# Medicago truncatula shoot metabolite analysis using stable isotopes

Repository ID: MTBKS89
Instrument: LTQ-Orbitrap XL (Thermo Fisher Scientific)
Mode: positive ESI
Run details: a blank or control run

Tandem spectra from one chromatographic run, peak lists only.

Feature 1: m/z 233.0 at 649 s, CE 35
218.0 154
215.0 60
209.8 287
205.1 20
195.0 68
191.9 999
189.2 12
187.1 34
177.0 45
175.1 15
174.2 48
171.2 22
153.1 152

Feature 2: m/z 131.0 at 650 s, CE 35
118.8 46
113.0 80
110.0 36
103.1 17
90.3 22
86.9 51
84.9 999
81.5 31
75.0 12
74.1 11

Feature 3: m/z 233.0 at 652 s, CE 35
218.0 151
215.1 63
210.0 316
205.3 13
194.9 62
191.9 999
189.1 18
187.1 30
177.1 39
175.2 20
174.2 69
171.2 28
153.0 164

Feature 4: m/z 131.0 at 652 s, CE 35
119.0 32
113.0 80
110.0 31
103.1 13
90.4 16
87.1 38
84.9 999
81.5 18
74.1 14

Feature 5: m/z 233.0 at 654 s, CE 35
217.9 146
216.2 12
215.0 57
209.9 299
205.0 17
195.0 53
191.9 999
188.8 11
187.1 27
177.0 45
175.2 12
174.2 60
171.3 19
153.0 168

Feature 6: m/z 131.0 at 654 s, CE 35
118.9 29
113.0 64
110.0 39
90.3 16
87.1 29
84.9 999
81.5 23
75.0 11
74.0 15

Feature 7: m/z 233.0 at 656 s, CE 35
218.1 162
215.1 82
209.9 333
205.3 15
204.6 14
194.9 75
192.0 999
189.0 26
187.0 32
177.1 46
175.2 13
174.3 85
171.3 31
153.1 164

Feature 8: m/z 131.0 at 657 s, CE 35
118.9 34
112.9 80
110.1 32
102.9 11
90.3 18
87.0 33
84.9 999
81.5 24
74.0 15

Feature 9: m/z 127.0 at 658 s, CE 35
115.2 20
109.0 135
108.3 16
106.2 18
99.1 52
85.9 17
84.9 999

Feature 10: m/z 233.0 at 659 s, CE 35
218.0 171
215.2 84
214.1 12
209.9 319
205.1 24
195.0 65
191.8 999
189.0 17
187.1 29
177.0 50
175.2 16
174.2 64
171.2 21
153.0 197

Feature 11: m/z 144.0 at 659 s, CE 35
132.3 37
127.1 164
125.9 516
123.6 23
116.0 103
114.9 19
103.0 18
102.1 94
99.9 153
99.0 24
97.9 376
88.0 23
84.9 999
84.2 56

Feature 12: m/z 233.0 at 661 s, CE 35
217.9 151
215.2 64
209.9 342
205.1 14
194.9 65
191.9 999
189.1 18
187.1 34
177.0 40
176.4 12
175.3 19
174.2 50
171.2 24
153.0 169

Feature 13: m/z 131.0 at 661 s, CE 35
118.8 35
113.0 69
110.0 35
90.3 17
86.9 28
84.9 999
81.6 23
77.0 11
74.0 12

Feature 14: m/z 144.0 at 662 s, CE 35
143.6 18
135.1 21
132.3 35
127.0 94
126.0 541
123.5 19
116.0 91
103.1 32
102.0 95
99.9 205
99.0 20
97.9 370
88.0 40
84.9 999

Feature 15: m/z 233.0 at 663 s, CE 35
218.0 166
215.2 66
209.8 329
205.2 17
194.9 56
191.9 999
189.1 16
187.2 33
177.1 50
175.2 16
174.2 63
171.2 25
153.0 170

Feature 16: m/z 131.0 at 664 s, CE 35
118.9 21
113.0 63
110.0 32
90.4 22
87.1 27
84.9 999
81.5 17
75.1 11
74.1 16

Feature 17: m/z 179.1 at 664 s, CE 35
167.0 27
161.1 999
151.0 513
147.1 59
138.0 57
137.1 132
135.0 35
133.1 352
113.0 133
107.1 342
105.2 35
88.0 18
81.1 125
79.0 117

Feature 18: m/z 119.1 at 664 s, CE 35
116.3 85
109.3 29
107.5 289
106.8 80
102.0 39
101.0 660
98.6 228
91.1 720
75.0 999
73.0 33
69.0 440
61.0 34
59.9 886
57.0 41

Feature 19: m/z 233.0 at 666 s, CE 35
218.0 146
216.1 21
215.2 64
214.4 14
209.8 332
205.0 27
195.0 65
191.9 999
189.0 18
187.1 31
176.9 55
174.2 65
171.3 19
153.1 193

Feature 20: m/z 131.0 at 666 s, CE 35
118.9 35
113.0 67
110.0 35
103.0 11
90.3 22
87.0 33
84.9 999
81.5 22
74.1 14

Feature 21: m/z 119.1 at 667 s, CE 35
116.3 71
110.0 29
107.4 393
102.1 32
100.9 762
99.2 23
98.4 358
91.0 711
74.9 999
72.9 43
69.0 557
61.0 23
60.0 839
57.0 37

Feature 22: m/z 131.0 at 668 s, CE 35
118.8 31
113.0 73
110.1 34
103.0 13
90.3 15
87.0 38
84.9 999
81.5 31
77.0 11
75.1 10
74.2 19

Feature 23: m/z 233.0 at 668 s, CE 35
218.0 187
217.0 11
215.0 79
209.8 368
205.2 18
195.0 61
191.9 999
189.1 19
187.0 28
177.0 46
175.2 23
174.2 62
171.1 23
153.1 206

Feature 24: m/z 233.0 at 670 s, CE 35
218.0 128
217.4 24
215.1 70
209.9 336
205.2 23
195.0 66
192.0 999
189.1 22
187.1 28
176.9 44
175.2 20
174.1 70
171.3 28
153.1 181

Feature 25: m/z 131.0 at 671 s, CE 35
118.9 16
113.0 77
110.0 31
103.0 14
90.3 11
87.1 32
84.9 999
81.4 18
74.1 14

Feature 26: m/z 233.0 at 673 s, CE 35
217.9 180
215.1 80
209.9 331
205.2 15
194.9 73
191.9 999
189.1 14
187.1 42
177.0 44
175.2 15
174.1 60
173.1 15
171.2 23
153.0 206

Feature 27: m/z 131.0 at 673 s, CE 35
118.8 25
113.0 73
110.0 36
90.4 12
87.0 35
84.9 999
81.5 22
74.1 11

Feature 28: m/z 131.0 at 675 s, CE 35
118.9 37
113.0 75
110.1 32
103.0 10
90.3 13
87.0 31
84.9 999
81.5 23
74.1 12

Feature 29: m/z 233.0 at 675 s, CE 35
218.0 135
217.4 22
215.0 106
209.9 306
205.1 32
194.9 61
191.9 999
188.9 16
187.1 41
176.9 48
175.3 21
174.1 71
171.2 30
153.0 192

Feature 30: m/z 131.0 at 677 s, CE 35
118.8 22
113.0 69
110.0 35
102.9 12
90.3 16
87.1 33
85.0 999
81.5 16
74.1 12

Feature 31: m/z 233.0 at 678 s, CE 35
217.9 171
216.1 13
215.0 84
209.9 308
205.2 25
194.9 62
192.0 999
189.1 20
187.2 38
176.9 43
175.2 21
174.2 75
171.2 24
153.0 186

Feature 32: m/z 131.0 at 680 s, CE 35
119.0 29
113.1 67
110.0 32
90.3 13
87.0 21
84.9 999
81.5 16
74.0 11

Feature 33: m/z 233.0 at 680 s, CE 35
217.9 169
215.2 75
209.9 314
205.2 19
195.0 61
191.9 999
187.1 53
176.9 46
175.2 19
174.1 53
171.2 41
153.0 195

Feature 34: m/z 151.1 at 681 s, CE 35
136.1 23
135.0 999
125.0 113
111.9 56
111.0 129
109.1 339
107.1 97
97.0 57
95.0 287
93.1 106
81.1 23
79.1 11
57.0 14

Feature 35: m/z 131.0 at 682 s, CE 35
118.8 28
113.0 59
110.0 28
103.0 10
90.3 16
87.0 21
84.8 999
81.5 22
74.1 12

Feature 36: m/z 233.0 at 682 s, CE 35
232.8 16
218.1 153
215.1 80
209.8 340
205.1 20
195.0 57
191.9 999
189.1 18
187.1 40
176.9 45
175.2 13
174.1 75
171.2 29
153.0 195

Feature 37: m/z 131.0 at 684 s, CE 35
118.8 22
112.9 55
110.1 27
103.1 11
90.4 13
87.1 26
84.9 999
81.4 15
74.1 12

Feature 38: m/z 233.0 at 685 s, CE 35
218.1 138
217.2 14
215.2 57
209.9 338
205.1 24
194.9 56
191.9 999
189.1 17
187.1 29
177.1 51
175.2 12
174.2 71
171.3 21
153.1 181

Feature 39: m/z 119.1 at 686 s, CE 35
116.3 48
110.0 27
109.3 45
107.4 328
100.9 858
98.5 357
91.1 686
86.9 29
74.9 999
73.0 40
69.1 500
60.9 33
60.0 753
57.0 51

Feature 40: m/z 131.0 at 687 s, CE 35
118.9 17
113.0 56
109.9 14
103.0 13
87.0 28
84.9 999

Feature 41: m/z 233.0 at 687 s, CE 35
217.9 160
215.1 76
210.0 319
205.2 23
204.6 17
195.0 62
191.9 999
189.2 24
187.1 36
177.1 42
175.1 22
174.2 60
171.2 31
153.0 200

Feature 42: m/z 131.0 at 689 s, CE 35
118.8 23
113.1 54
109.9 24
103.0 14
90.3 17
87.1 21
84.9 999
81.5 18

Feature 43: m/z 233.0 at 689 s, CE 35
233.1 11
218.0 177
215.1 95
209.9 353
205.2 15
195.0 67
191.9 999
189.0 16
187.2 25
177.0 57
175.2 15
174.2 71
171.2 21
153.0 187

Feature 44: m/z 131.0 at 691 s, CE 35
118.9 14
113.1 52
109.9 21
87.0 18
84.9 999
81.5 17
74.2 11

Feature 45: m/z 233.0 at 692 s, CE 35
217.9 162
215.2 90
214.4 21
209.8 322
205.1 22
195.0 71
191.9 999
189.2 20
187.1 44
176.8 55
175.3 20
174.2 72
171.1 25
153.0 233

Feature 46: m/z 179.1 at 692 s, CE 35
179.2 30
161.1 999
151.1 514
147.0 89
138.1 25
137.1 103
135.1 28
133.1 404
117.1 26
113.0 140
107.1 326
105.2 31
81.1 135
79.0 101

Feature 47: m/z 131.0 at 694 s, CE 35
118.9 20
112.9 45
110.0 29
90.3 15
87.0 20
84.9 999
81.6 16

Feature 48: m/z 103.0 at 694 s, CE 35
99.6 17
90.9 193
90.2 71
86.0 29
84.9 999
81.9 345
59.9 626

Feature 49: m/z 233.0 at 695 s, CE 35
218.0 153
215.0 96
209.8 314
205.3 28
194.9 59
191.9 999
189.1 14
187.1 37
176.9 53
175.2 21
174.2 57
173.3 18
171.2 25
153.0 229

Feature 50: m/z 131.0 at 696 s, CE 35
118.8 24
113.1 51
110.0 25
102.9 11
90.3 15
87.0 24
84.9 999
81.6 11

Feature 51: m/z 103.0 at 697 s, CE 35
99.3 19
90.7 242
86.0 17
84.8 999
81.8 328
74.9 12
60.9 12
60.0 633

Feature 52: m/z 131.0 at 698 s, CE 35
118.9 17
113.0 48
110.1 15
103.1 11
87.0 24
84.9 999
81.5 10

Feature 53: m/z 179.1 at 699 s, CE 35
161.1 999
151.1 486
147.1 88
138.1 32
137.0 110
133.0 345
123.1 24
119.2 24
117.0 24
113.1 127
107.0 308
105.1 26
81.1 131
79.0 83

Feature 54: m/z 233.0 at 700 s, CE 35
218.0 159
215.1 89
209.9 373
205.2 35
195.0 67
192.0 999
191.4 123
189.1 27
187.1 50
177.0 48
175.2 25
174.3 76
171.2 34
153.0 232

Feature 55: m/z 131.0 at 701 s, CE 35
119.0 24
113.0 54
110.0 15
90.3 13
87.0 17
84.9 999
81.5 16

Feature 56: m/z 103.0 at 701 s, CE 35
99.5 18
90.8 241
86.0 12
85.0 999
81.8 216
75.0 11
59.9 553

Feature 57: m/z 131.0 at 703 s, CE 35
118.8 19
113.0 43
109.9 18
90.4 11
87.0 17
84.9 999
81.5 22
74.0 12

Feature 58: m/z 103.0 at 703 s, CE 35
90.9 123
90.3 81
84.9 999
81.9 252
59.9 697

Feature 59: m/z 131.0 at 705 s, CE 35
118.8 13
113.0 51
110.1 18
102.9 11
87.0 20
84.9 999
81.6 11

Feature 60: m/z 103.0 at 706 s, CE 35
99.7 16
93.9 15
90.8 190
86.1 11
84.9 999
81.9 200
60.0 564

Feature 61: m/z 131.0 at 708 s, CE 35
118.9 10
113.0 46
110.0 16
87.0 19
84.9 999

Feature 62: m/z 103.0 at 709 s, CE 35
90.7 192
84.9 999
82.0 178
81.4 84
61.1 11
59.9 554

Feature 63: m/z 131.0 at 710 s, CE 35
118.8 18
113.1 52
110.1 28
87.0 24
84.9 999
81.5 13
74.0 10

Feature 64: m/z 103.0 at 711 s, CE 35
90.8 160
86.0 13
84.9 999
81.9 191
60.0 450
58.9 12

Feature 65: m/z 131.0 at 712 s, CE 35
118.8 14
113.0 45
110.0 22
86.9 14
84.9 999
81.5 15

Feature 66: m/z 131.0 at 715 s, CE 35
118.9 19
113.0 45
110.1 23
87.1 17
84.9 999
81.5 10
73.9 11

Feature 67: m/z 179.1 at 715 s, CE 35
179.1 23
161.0 999
151.1 462
147.1 78
138.0 32
137.1 113
135.0 25
133.1 403
123.1 23
119.1 21
113.1 120
107.1 321
81.0 128
79.0 100

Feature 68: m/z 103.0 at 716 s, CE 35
99.6 13
90.8 268
85.9 17
84.9 999
81.8 300
74.9 22
59.9 676

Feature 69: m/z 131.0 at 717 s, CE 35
118.9 25
113.0 61
110.0 27
90.3 14
87.0 22
84.9 999
81.5 16
74.1 10

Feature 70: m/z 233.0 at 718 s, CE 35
233.1 13
218.0 127
217.4 11
215.1 95
209.8 304
205.1 21
194.9 61
191.9 999
187.0 31
177.0 31
175.2 14
174.2 57
171.1 18
153.0 177

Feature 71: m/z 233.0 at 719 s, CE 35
218.1 125
217.4 13
215.1 53
209.9 324
205.2 16
195.0 59
191.9 999
189.0 10
187.1 30
177.0 41
175.3 12
174.3 50
171.2 16
153.1 137

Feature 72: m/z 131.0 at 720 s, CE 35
118.8 40
113.0 81
110.0 28
103.0 10
90.4 15
87.1 39
84.9 999
81.5 28
74.1 11

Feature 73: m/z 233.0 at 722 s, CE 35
218.0 134
215.1 54
209.8 347
205.2 12
195.0 66
191.9 999
189.1 13
187.2 22
177.0 51
175.3 17
174.2 58
171.1 25
153.0 121

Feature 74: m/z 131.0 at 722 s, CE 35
118.8 47
113.1 87
110.1 49
103.0 12
90.5 25
87.0 42
84.9 999
81.5 23
77.1 12
74.0 18

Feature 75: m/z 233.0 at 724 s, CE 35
217.9 128
215.2 32
209.9 325
205.2 12
195.0 69
191.9 999
189.1 11
187.1 22
177.0 39
175.3 11
174.3 37
171.2 17
153.1 122

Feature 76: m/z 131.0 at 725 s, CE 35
119.0 42
113.0 77
110.1 54
90.3 26
87.0 36
84.9 999
81.6 31
77.0 13
75.1 11
74.0 16

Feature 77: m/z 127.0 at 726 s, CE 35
115.6 21
114.6 17
109.0 130
106.2 20
99.0 46
86.9 11
85.9 17
84.9 999

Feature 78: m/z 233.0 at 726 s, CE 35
217.9 148
215.2 42
209.9 335
205.1 12
194.9 68
191.9 999
189.2 19
187.2 22
177.0 37
175.1 13
174.1 42
171.2 18
153.0 135

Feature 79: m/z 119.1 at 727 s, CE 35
116.3 92
110.0 25
108.2 18
107.4 498
100.9 621
98.5 563
90.9 640
88.0 26
77.0 32
74.9 999
73.0 48
69.0 665
60.0 405
57.1 27

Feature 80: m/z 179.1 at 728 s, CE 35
161.1 999
151.1 475
147.0 125
137.9 58
137.0 133
133.1 367
119.1 37
117.0 28
113.0 156
109.2 28
107.1 427
105.1 31
81.0 117
79.1 122

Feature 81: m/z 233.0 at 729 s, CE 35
218.0 150
215.1 48
209.9 354
205.2 15
195.0 64
191.9 999
189.0 13
187.1 20
177.0 39
175.2 11
174.1 42
171.3 16
153.1 122

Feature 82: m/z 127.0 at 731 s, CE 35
115.5 21
114.4 16
109.0 146
107.0 12
106.2 28
99.1 43
86.0 13
84.8 999

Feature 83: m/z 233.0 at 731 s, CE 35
218.0 158
215.2 44
214.5 12
209.9 316
194.9 68
191.9 999
189.0 11
187.1 23
177.0 37
175.1 12
174.2 39
171.3 15
153.1 114

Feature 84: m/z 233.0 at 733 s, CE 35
218.1 164
215.1 99
213.8 41
211.0 43
209.9 328
195.0 72
193.0 103
191.9 999
191.3 148
187.1 52
177.0 54
174.2 61
171.2 65
153.1 128

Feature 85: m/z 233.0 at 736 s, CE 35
218.0 147
215.0 46
210.0 305
209.3 24
205.2 11
195.0 55
192.0 999
189.0 14
187.1 25
177.1 46
175.2 16
174.1 46
153.1 93

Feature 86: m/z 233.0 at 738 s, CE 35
217.9 172
215.1 76
214.0 34
211.0 34
209.9 320
195.0 71
193.1 90
191.9 999
191.2 136
187.1 45
177.0 47
174.2 45
171.2 57
153.0 102

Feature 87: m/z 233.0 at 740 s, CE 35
218.0 176
215.1 80
214.2 27
210.9 42
209.8 358
195.0 79
192.9 111
191.9 999
191.3 185
187.0 64
177.1 49
174.2 49
171.2 70
153.0 105

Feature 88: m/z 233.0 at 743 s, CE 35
219.0 16
218.0 145
216.1 21
215.1 58
210.9 31
209.8 277
194.9 62
193.0 106
191.9 999
187.1 33
176.9 45
174.2 42
171.2 55
153.1 73

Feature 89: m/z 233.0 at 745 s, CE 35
218.0 193
216.1 27
215.1 92
211.0 41
209.8 373
194.9 88
193.0 99
191.9 999
191.3 198
187.1 55
176.9 53
174.2 55
171.1 65
153.0 87

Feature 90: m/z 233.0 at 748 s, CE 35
218.0 150
216.1 18
215.1 64
214.3 20
210.9 30
209.8 283
194.9 68
193.0 88
191.9 999
187.1 32
176.9 48
174.2 41
171.2 49
153.1 67

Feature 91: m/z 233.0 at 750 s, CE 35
218.0 163
216.1 17
215.1 59
214.1 18
210.9 32
209.8 314
194.9 63
192.9 93
191.8 999
187.1 29
177.0 45
174.2 44
171.2 47
153.1 64
